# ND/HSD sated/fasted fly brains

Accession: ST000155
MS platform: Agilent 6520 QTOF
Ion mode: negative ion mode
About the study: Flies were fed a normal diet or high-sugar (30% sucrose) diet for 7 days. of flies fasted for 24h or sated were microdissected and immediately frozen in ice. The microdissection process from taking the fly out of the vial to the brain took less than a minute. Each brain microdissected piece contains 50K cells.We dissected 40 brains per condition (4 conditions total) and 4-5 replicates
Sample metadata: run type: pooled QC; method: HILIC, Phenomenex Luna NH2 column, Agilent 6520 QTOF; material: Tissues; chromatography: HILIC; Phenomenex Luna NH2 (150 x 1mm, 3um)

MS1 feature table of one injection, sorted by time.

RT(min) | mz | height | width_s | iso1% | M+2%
27.09 | 762.762 | 7.8e2 | 17 | - | -
27.11 | 612.785 | 1.5e3 | 359 | - | -
27.11 | 272.880 | 1.3e3 | 14 | - | -
27.11 | 560.807 | 1.2e3 | 64 | - | -
27.11 | 639.782 | 1.1e3 | 39 | - | -
27.11 | 637.785 | 1.1e3 | 27 | - | -
27.11 | 206.998 | 1.0e3 | 10 | - | -
27.11 | 285.052 | 1.0e3 | 16 | - | -
27.11 | 317.893 | 1.0e3 | 65 | - | -
27.11 | 614.783 | 8.4e2 | 33 | - | -
27.13 | 380.906 | 2.2e3 | 71 | 33 | -
27.13 | 455.836 | 2.0e3 | 96 | - | -
27.13 | 477.839 | 1.9e3 | 398 | - | -
27.13 | 226.009 | 1.5e3 | 10 | - | -
27.13 | 682.789 | 1.3e3 | 88 | 60 | 51
27.13 | 235.918 | 7.9e2 | 7 | - | -
27.13 | 400.862 | 7.9e2 | 44 | - | -
27.13 | 171.137 | 7.6e2 | 29 | - | -
27.13 | 207.002 | 7.6e2 | 6 | - | -
27.14 | 519.848 | 2.3e3 | 318 | - | -
27.14 | 458.830 | 2.2e3 | 175 | - | -
27.14 | 260.920 | 2.1e3 | 88 | - | -
27.14 | 413.857 | 1.8e3 | 14 | - | -
27.14 | 176.931 | 1.4e3 | 64 | - | -
27.14 | 312.983 | 9.0e2 | 14 | - | -
27.14 | 681.799 | 8.6e2 | 13 | - | -
27.14 | 701.794 | 8.2e2 | 16 | - | -
27.16 | 520.844 | 1.4e3 | 16 | - | -
27.16 | 431.835 | 1.1e3 | 76 | - | -
27.16 | 343.998 | 8.7e2 | 42 | - | -
27.16 | 621.826 | 8.2e2 | 63 | - | -
27.18 | 416.267 | 1.3e3 | 18 | 39 | -
27.18 | 760.767 | 1.3e3 | 248 | - | -
27.19 | 276.881 | 1.1e3 | 12 | - | -
27.21 | 275.882 | 1.1e3 | 65 | - | -
27.21 | 253.021 | 1.1e3 | 18 | - | -
27.21 | 174.057 | 9.9e2 | 15 | - | -
27.23 | 235.182 | 2.2e3 | 45 | - | -
27.23 | 196.907 | 2.1e3 | 42 | - | -
27.23 | 186.975 | 1.7e3 | 90 | - | -
27.23 | 114.926 | 1.5e3 | 69 | - | -
27.23 | 501.839 | 1.3e3 | 72 | - | -
27.23 | 332.892 | 9.5e2 | 14 | - | -
27.23 | 544.849 | 8.3e2 | 7 | - | -
27.23 | 236.179 | 7.8e2 | 14 | - | -
27.24 | 439.876 | 2.6e3 | 105 | - | -
27.24 | 354.856 | 1.7e3 | 51 | - | -
27.24 | 622.823 | 1.2e3 | 85 | - | -
27.24 | 366.891 | 8.1e2 | 6 | - | -
27.24 | 637.788 | 8.0e2 | 52 | - | -
27.26 | 477.291 | 1.2e3 | 13 | - | -
27.26 | 502.837 | 1.1e3 | 85 | - | -
27.26 | 235.921 | 7.9e2 | 29 | - | -
27.28 | 252.922 | 1.1e3 | 11 | - | -
27.28 | 356.995 | 8.9e2 | 60 | - | -
27.29 | 177.041 | 7.9e2 | 48 | - | -
27.31 | 553.818 | 1.5e3 | 293 | - | -
27.31 | 374.851 | 1.1e3 | 20 | - | -
27.31 | 330.985 | 9.9e2 | 10 | - | -
27.33 | 595.788 | 1.1e3 | 32 | - | -
27.33 | 380.974 | 9.8e2 | 17 | - | -
27.33 | 291.087 | 9.7e2 | 12 | - | -
27.33 | 478.835 | 8.6e2 | 19 | - | -
27.34 | 314.897 | 1.4e3 | 18 | - | -
27.34 | 233.042 | 1.1e3 | 18 | - | -
27.34 | 505.318 | 9.6e2 | 11 | - | -
27.34 | 293.175 | 7.6e2 | 15 | - | -
27.36 | 330.913 | 1.4e3 | 14 | - | -
27.36 | 256.236 | 7.9e2 | 26 | - | -
27.36 | 272.884 | 7.6e2 | 6 | - | -
27.38 | 281.249 | 1.8e3 | 16 | 28 | -
27.38 | 416.270 | 1.3e3 | 35 | - | -
27.38 | 285.097 | 9.3e2 | 44 | - | -
27.38 | 381.907 | 7.7e2 | 16 | - | -
27.41 | 923.736 | 2.5e3 | 12 | 118 | -
27.41 | 933.072 | 1.0e3 | 12 | - | -
27.41 | 693.447 | 9.9e2 | 9 | 49 | -
27.41 | 276.879 | 9.5e2 | 54 | - | -
27.43 | 851.419 | 2.2e3 | 9 | 57 | -
27.43 | 435.083 | 1.2e3 | 63 | - | -
27.43 | 773.424 | 9.7e2 | 7 | - | -
27.44 | 330.908 | 1.0e3 | 8 | - | -
27.46 | 671.464 | 1.5e3 | 11 | 57 | -
27.46 | 931.414 | 1.3e3 | 9 | 47 | -
27.46 | 775.455 | 1.2e3 | 11 | 59 | -
27.46 | 929.397 | 8.4e2 | 12 | - | -
27.46 | 227.201 | 7.3e2 | 12 | - | -
27.48 | 441.872 | 1.8e3 | 40 | - | -
27.48 | 933.413 | 1.4e3 | 14 | 92 | -
27.48 | 366.887 | 9.2e2 | 35 | - | -
27.48 | 313.906 | 9.0e2 | 52 | - | -
27.49 | 853.435 | 2.5e3 | 11 | 64 | -
27.49 | 533.812 | 2.1e3 | 426 | - | -
27.49 | 827.419 | 1.5e3 | 9 | 51 | -
27.49 | 227.203 | 1.1e3 | 11 | - | -
27.49 | 174.060 | 1.1e3 | 35 | - | -
27.49 | 293.179 | 9.4e2 | 30 | - | -
27.49 | 478.841 | 9.2e2 | 18 | - | -
27.49 | 983.993 | 8.0e2 | 31 | - | -
27.49 | 439.109 | 8.0e2 | 8 | - | -
